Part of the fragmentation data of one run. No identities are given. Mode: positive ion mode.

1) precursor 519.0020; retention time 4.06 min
* 233.994 <304>
* 278.877 <281>
* 345.153 <539>
* 431.262 <244>
* 482.125 <284>
* 498.497 <826>
* 507.489 <1000>
* 509.486 <331>
* 510.384 <264>
* 516.998 <294>

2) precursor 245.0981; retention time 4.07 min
* 127.103 <216>
* 153.984 <131>
* 180.175 <110>
* 181.159 <135>
* 193.032 <109>
* 196.075 <208>
* 207.117 <169>
* 226.180 <685>
* 243.129 <153>
* 245.101 <1000>

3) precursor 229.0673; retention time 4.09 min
* 168.925 <120>
* 202.043 <130>
* 211.131 <98>
* 211.910 <116>
* 218.037 <189>
* 224.935 <114>
* 225.003 <54>
* 225.023 <80>
* 227.254 <221>
* 229.066 <1000>

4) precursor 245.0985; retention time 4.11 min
* 129.052 <71>
* 181.032 <42>
* 183.060 <66>
* 203.917 <83>
* 226.216 <65>
* 229.010 <44>
* 233.137 <122>
* 245.101 <1000>

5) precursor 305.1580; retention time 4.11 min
* 88.124 <40>
* 123.119 <97>
* 183.211 <103>
* 210.120 <174>
* 231.918 <196>
* 245.112 <178>
* 289.210 <125>
* 303.105 <107>
* 305.158 <1000>

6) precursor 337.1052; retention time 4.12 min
* 195.080 <194>
* 230.960 <135>
* 248.004 <330>
* 276.954 <273>
* 318.908 <234>
* 319.284 <310>
* 335.133 <180>
* 335.163 <135>
* 335.274 <146>
* 337.103 <1000>

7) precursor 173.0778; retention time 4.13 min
* 99.079 <41>
* 135.008 <30>
* 138.960 <33>
* 140.049 <49>
* 149.946 <48>
* 153.066 <49>
* 155.120 <44>
* 163.961 <47>
* 173.078 <1000>

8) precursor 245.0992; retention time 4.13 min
* 145.015 <54>
* 153.091 <58>
* 204.075 <69>
* 209.129 <13>
* 227.958 <45>
* 228.197 <63>
* 242.244 <82>
* 245.098 <1000>

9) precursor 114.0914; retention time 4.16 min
* 113.037 <246>
* 114.090 <1000>
* 114.108 <319>
* 114.431 <36>
* 114.517 <51>

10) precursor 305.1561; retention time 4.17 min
* 84.961 <180>
* 98.990 <157>
* 107.068 <103>
* 233.072 <112>
* 253.926 <125>
* 255.052 <146>
* 263.176 <112>
* 265.130 <120>
* 303.139 <108>
* 305.158 <1000>

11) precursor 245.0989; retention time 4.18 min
* 157.051 <117>
* 183.031 <78>
* 194.030 <65>
* 203.103 <54>
* 206.143 <69>
* 207.054 <88>
* 240.993 <53>
* 245.099 <1000>

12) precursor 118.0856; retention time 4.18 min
* 101.026 <159>
* 118.085 <1000>

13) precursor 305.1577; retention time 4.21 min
* 181.014 <134>
* 193.083 <68>
* 248.920 <195>
* 267.156 <143>
* 268.068 <200>
* 275.125 <168>
* 303.195 <202>
* 303.308 <125>
* 305.156 <1000>

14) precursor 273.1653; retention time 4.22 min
* 139.135 <332>
* 153.090 <373>
* 217.010 <281>
* 236.946 <369>
* 238.886 <309>
* 250.938 <336>
* 251.920 <396>
* 253.244 <230>
* 260.906 <364>
* 273.166 <1000>

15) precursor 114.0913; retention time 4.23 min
* 113.023 <104>
* 114.090 <1000>

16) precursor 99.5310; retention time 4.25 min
* 90.525 <278>
* 90.708 <86>
* 97.979 <43>
* 99.532 <1000>

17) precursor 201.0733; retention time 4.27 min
* 95.087 <53>
* 119.087 <55>
* 134.059 <43>
* 159.977 <62>
* 184.975 <41>
* 195.024 <41>
* 201.075 <1000>

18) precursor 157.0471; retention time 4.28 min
* 97.955 <195>
* 98.027 <210>
* 102.089 <200>
* 102.973 <154>
* 115.972 <270>
* 142.981 <102>
* 157.047 <1000>

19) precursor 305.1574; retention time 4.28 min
* 151.005 <201>
* 171.061 <170>
* 202.111 <165>
* 215.887 <366>
* 241.101 <154>
* 248.938 <176>
* 272.897 <215>
* 275.122 <235>
* 285.755 <209>
* 305.156 <1000>

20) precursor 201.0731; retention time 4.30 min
* 83.022 <78>
* 85.071 <111>
* 141.958 <43>
* 158.974 <53>
* 165.127 <47>
* 167.155 <51>
* 181.983 <51>
* 183.141 <95>
* 198.986 <58>
* 201.074 <1000>

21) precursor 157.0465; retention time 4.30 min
* 102.089 <136>
* 106.962 <154>
* 140.070 <138>
* 157.046 <1000>

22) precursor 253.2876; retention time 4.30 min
* 196.993 <251>
* 198.931 <460>
* 200.090 <231>
* 216.937 <336>
* 228.943 <306>
* 229.995 <229>
* 233.958 <275>
* 234.953 <1000>
* 235.102 <237>
* 236.947 <218>

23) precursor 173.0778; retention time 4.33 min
* 96.993 <72>
* 130.965 <80>
* 173.078 <1000>

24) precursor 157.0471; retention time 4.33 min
* 97.104 <313>
* 102.973 <286>
* 129.015 <212>
* 133.976 <459>
* 138.989 <255>
* 142.985 <432>
* 157.048 <1000>

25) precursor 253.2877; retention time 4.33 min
* 85.099 <143>
* 99.118 <127>
* 173.074 <157>
* 185.907 <238>
* 193.951 <189>
* 208.061 <170>
* 216.934 <229>
* 234.908 <137>
* 234.952 <1000>
* 235.093 <322>

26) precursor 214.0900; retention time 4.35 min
* 89.059 <855>
* 175.028 <795>
* 203.098 <1000>

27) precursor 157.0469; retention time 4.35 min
* 126.147 <32>
* 134.049 <105>
* 142.984 <106>
* 157.047 <1000>

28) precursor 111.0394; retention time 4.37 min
* 79.017 <1000>
* 97.864 <157>
* 100.033 <982>
* 109.033 <972>

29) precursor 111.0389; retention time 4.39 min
* 88.022 <175>
* 90.524 <95>
* 98.511 <756>
* 99.532 <1000>
* 108.536 <449>

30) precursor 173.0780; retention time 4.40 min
* 136.975 <68>
* 149.997 <62>
* 155.087 <68>
* 156.974 <62>
* 173.079 <1000>

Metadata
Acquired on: maXis
Study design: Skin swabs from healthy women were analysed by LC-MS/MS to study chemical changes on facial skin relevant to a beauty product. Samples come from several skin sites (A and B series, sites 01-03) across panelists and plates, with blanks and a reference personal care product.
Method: C18 reverse phase, ESI positive, maXis
Run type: blank
Data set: Shiseido skin samples
Tags: skin, beauty products
